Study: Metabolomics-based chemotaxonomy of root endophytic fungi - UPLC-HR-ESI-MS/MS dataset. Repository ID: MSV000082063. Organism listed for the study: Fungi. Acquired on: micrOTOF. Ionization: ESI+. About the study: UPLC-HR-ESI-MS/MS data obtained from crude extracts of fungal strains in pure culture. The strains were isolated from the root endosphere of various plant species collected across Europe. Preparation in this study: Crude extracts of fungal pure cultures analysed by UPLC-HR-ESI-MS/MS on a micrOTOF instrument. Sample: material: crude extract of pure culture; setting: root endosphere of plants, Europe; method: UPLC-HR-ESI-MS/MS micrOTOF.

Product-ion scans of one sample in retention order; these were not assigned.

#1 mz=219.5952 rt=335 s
>40% at m/z 111.0383; 111.0450; 111.0517; 114.9808; 114.9877; 119.0822.
10-40% at m/z 95.0436; 95.0498; 107.1054; 111.0316; 114.9740; 114.9945; 117.0672; 118.9368; 118.9437; 119.0753; 119.0892; 131.0677; 133.0601; 133.0675; 143.0348; 143.0424.

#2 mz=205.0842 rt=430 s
>40% at m/z 97.0539; 97.0601; 97.0664; 97.9632; 97.9695; 105.0645; 105.0711; 120.9398; 121.0655; 121.0725; 138.9627; 147.0886; 183.0848; 183.0934; 190.0851.
10-40% at m/z 101.0738; 102.1172; 118.9367; 125.0458; 138.9552; 155.0576; 195.9700.

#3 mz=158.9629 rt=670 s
>40% at m/z 100.0675; 100.0738; 100.0802; 100.0865.
10-40% at m/z 100.0547; 100.0611; 100.0929; 100.0992.
<10% at m/z 98.0574; 98.0637; 98.0700; 100.1183; 101.0610; 101.0673; 101.0737; 101.0801.

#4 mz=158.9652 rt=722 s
>40% at m/z 100.0674; 100.0738; 100.0801; 100.0865.
10-40% at m/z 100.0611; 100.0929.
